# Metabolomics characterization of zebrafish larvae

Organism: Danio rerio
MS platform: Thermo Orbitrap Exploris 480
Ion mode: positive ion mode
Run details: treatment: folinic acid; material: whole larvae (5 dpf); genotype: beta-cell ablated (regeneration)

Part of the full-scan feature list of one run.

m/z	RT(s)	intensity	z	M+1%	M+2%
622.929	569	1.2e5	-	-	-
338.944	569	1.1e5	-	-	-
344.984	569	1.1e5	-	-	-
858.995	569	1.0e5	-	-	-
584.953	569	9.0e4	-	-	-
583.965	569	8.8e4	-	-	-
844.979	569	8.6e4	-	-	-
679.014	570	7.8e5	1	22	4
456.966	570	7.4e5	1	11	-
664.999	570	4.7e5	1	16	-
620.972	570	4.1e5	1	15	-
278.944	570	4.0e5	-	-	-
212.972	570	3.8e5	-	-	-
761.017	570	3.5e5	1	23	-
598.969	570	3.5e5	1	19	9
250.949	570	3.5e5	-	-	-
231.022	570	3.1e5	1	11	-
87.977	570	2.7e5	-	-	-
247.004	570	2.5e5	1	19	17
332.952	570	2.4e5	-	-	-
246.933	570	2.1e5	-	-	-
606.957	570	2.1e5	-	-	-
486.977	570	2.0e5	-	-	-
843.019	570	1.8e5	1	32	-
784.979	570	1.6e5	-	-	-
420.947	570	1.5e5	-	-	-
395.028	570	1.4e5	-	-	-
526.988	570	1.4e5	-	-	-
516.988	570	1.3e5	-	-	-
770.963	570	1.2e5	-	-	-
146.926	570	1.2e5	-	-	-
390.994	570	1.1e5	-	-	-
527.967	570	1.0e5	-	-	-
567.990	570	1.0e5	-	-	-
560.981	570	9.9e4	-	-	-
294.000	570	9.7e4	-	-	-
553.975	570	8.5e4	-	-	-
582.995	570	7.2e5	1	16	-
164.930	570	7.1e5	-	-	-
538.969	570	7.1e5	1	11	-
149.018	570	4.8e5	-	-	-
313.025	570	3.6e5	1	8	-
524.953	570	3.1e5	1	10	-
360.947	570	3.0e5	-	-	-
747.001	570	2.9e5	1	20	-
142.948	570	2.7e5	-	-	-
178.059	570	2.6e5	-	-	-
442.950	570	2.4e5	-	-	-
702.975	570	2.4e5	-	-	-
322.970	570	2.1e5	-	-	-
200.041	570	1.7e5	-	-	-
329.008	570	1.6e5	-	-	-
519.981	570	1.3e5	-	-	-
575.977	570	1.3e5	-	-	-
376.921	570	1.3e5	-	-	-
262.981	570	1.2e5	-	-	-
472.997	570	9.3e4	-	-	-
704.933	570	9.1e4	-	-	-
158.964	570	8.8e4	-	-	-
251.983	570	8.7e4	-	-	-
496.959	570	8.4e4	-	-	-
792.966	570	8.1e4	-	-	-
414.955	571	1.3e5	-	-	-
146.019	571	1.0e5	-	-	-
477.031	571	8.4e4	-	-	-
104.989	574	1.4e5	-	-	-
348.926	574	8.1e4	-	-	-
199.105	574	2.3e5	-	-	-
215.079	575	4.0e5	-	-	-
255.098	576	4.8e5	1	12	-
78.956	576	3.0e5	-	-	-
151.109	581	3.5e5	-	-	-
230.125	581	8.1e4	-	-	-
176.875	582	1.1e5	-	-	-
94.930	584	1.7e5	-	-	-
196.878	585	8.5e4	-	-	-
150.112	586	8.0e4	-	-	-
266.160	587	8.9e4	-	-	-
85.076	589	7.7e5	-	-	-
114.066	595	5.4e5	-	-	-
103.087	597	2.8e5	-	-	-
265.112	599	2.8e5	1	13	4
114.066	601	5.9e5	-	-	-
119.082	601	1.2e5	-	-	-
128.118	601	9.9e4	-	-	-
87.092	605	2.8e5	-	-	-
75.055	606	8.4e4	-	-	-
86.096	607	8.3e4	-	-	-
77.091	614	3.0e5	-	-	-
114.066	615	5.3e5	-	-	-
170.146	617	2.1e5	-	-	-
118.086	617	4.4e5	-	-	-
179.128	620	5.7e5	2	19	-
77.091	623	3.8e5	-	-	-
101.071	624	3.0e5	-	-	-
74.060	624	2.3e5	1	4	-
114.066	626	5.4e5	-	-	-
220.647	627	1.5e5	2	21	-
95.115	629	4.6e5	-	-	-
77.091	629	4.3e5	-	-	-
